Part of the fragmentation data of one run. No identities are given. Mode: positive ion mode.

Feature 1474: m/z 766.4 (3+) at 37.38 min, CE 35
500.5 318
583.2 244
605.6 308
652.6 238
653.4 264
662.1 211
732.8 278
735.7 258
748.5 463
749.4 595
752.2 257
755.1 999
783.4 243
896.6 233
975.5 460
976.6 289
977.6 242
986.0 230
999.7 271
1060.8 216
1069.1 397
1077.1 374

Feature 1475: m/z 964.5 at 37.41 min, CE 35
557.2 162
575.3 205
668.5 119
669.8 127
670.6 297
688.3 242
784.8 186
785.5 222
802.3 275
848.4 214
871.5 233
872.5 212
878.5 188
881.4 138
889.6 162
917.6 119
920.5 137
929.6 159
942.1 194
945.3 157
946.3 894
947.3 999

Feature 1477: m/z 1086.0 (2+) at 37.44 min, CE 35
893.6 72
946.3 98
947.5 68
964.5 985
996.3 44
1007.5 33
1039.3 31
1048.7 134
1064.2 32
1067.5 77
1068.5 165
1069.6 41
1164.3 87
1172.7 34
1176.6 29
1189.6 218
1190.6 146
1207.5 999
1278.6 48
1467.7 29
1694.8 132
1894.8 29

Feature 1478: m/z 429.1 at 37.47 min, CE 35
208.9 16
319.0 54
341.0 999
357.4 15
358.3 73
358.9 41
370.1 11
382.9 12
385.1 10
393.0 10
394.3 13
408.9 12
410.4 64
411.1 71
412.2 23

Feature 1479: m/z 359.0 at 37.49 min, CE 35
175.1 79
212.1 47
244.1 28
245.0 32
268.2 65
269.1 153
270.0 207
271.0 74
287.3 27
288.1 32
311.3 83
315.1 35
318.1 34
323.2 38
326.9 75
331.2 42
339.1 31
340.3 150
341.1 999
342.1 56
343.0 28
358.8 76

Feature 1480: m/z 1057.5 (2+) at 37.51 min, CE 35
889.4 251
907.5 768
928.1 150
966.3 225
968.6 169
974.2 148
992.7 263
998.9 235
1017.5 175
1020.5 166
1022.1 238
1024.4 174
1026.9 259
1034.9 296
1038.8 999
1039.7 450
1122.1 218
1155.4 193
1189.3 179
1207.5 618
1240.8 218
1789.9 164

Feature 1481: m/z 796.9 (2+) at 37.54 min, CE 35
626.4 135
643.3 214
706.6 135
707.6 114
777.5 155
778.7 222
779.6 233
780.6 150
781.5 445
784.9 110
823.4 166
861.5 211
887.5 155
905.1 681
906.2 133
938.2 999
939.0 332
951.6 885
995.0 660
995.6 143
1170.3 124
1178.7 152

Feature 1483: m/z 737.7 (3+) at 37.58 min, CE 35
403.3 314
560.8 342
663.4 301
710.9 500
720.2 271
726.2 350
766.4 349
775.2 232
791.4 470
840.0 373
878.5 190
896.4 375
904.9 459
962.1 201
988.9 218
991.5 266
997.7 317
999.3 186
1024.5 272
1033.2 999
1091.6 253
1120.8 276

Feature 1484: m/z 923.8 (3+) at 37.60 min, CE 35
798.1 298
798.7 231
836.8 216
896.5 204
903.1 272
905.3 277
906.2 706
907.0 253
911.6 253
912.4 265
986.8 999
1012.3 220
1069.0 233
1069.6 224
1078.1 201
1155.6 260
1181.5 381
1182.4 252
1226.7 250
1241.1 378
1260.7 266
1430.6 215

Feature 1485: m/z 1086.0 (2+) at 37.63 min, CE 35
863.6 125
954.6 113
1021.2 156
1038.2 152
1040.4 107
1042.6 123
1060.8 170
1065.1 186
1066.7 119
1067.8 999
1068.8 294
1113.0 147
1159.8 207
1185.8 173
1192.6 115
1207.7 148
1209.7 146
1331.5 115
1442.0 175
1467.9 108
1491.0 123
1694.8 161

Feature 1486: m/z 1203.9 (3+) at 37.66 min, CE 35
1074.3 431
1111.3 334
1112.1 367
1117.8 329
1132.2 394
1147.1 397
1171.4 433
1182.9 321
1185.8 913
1186.7 792
1453.1 414
1461.7 999
1462.7 401
1509.5 302
1518.1 447
1553.5 628
1561.4 506
1562.3 951
1611.0 579
1611.8 847
1667.6 720
1675.8 366

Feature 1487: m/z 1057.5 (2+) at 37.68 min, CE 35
871.5 68
889.7 79
890.4 86
907.4 732
939.0 92
947.9 79
960.8 139
1007.5 113
1017.2 95
1021.7 94
1023.6 103
1026.2 92
1027.8 179
1029.7 69
1036.5 74
1039.5 347
1040.8 139
1043.0 165
1107.7 77
1189.5 223
1207.5 999
1208.6 119

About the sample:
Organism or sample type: Homo sapiens
Mass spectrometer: Thermo LTQ XL
Study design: In-gel proteomic characterization of pooled exercise-induced sweat to deepen coverage of the sweat protein content. Pooled sweat was separated on two SDS-PAGE gels with different loading (peptide-based vs protein-based), and gel slices were analysed.
Method: gel loaded with 2ug_Protein
Treatment: exercise on treadmill
Material: sweat
Fraction: gel slice B
Sample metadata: chromatography: Reversed phase; Easy-Spray PepMap 50µm x 150µm, 100Å, 2µm
Title: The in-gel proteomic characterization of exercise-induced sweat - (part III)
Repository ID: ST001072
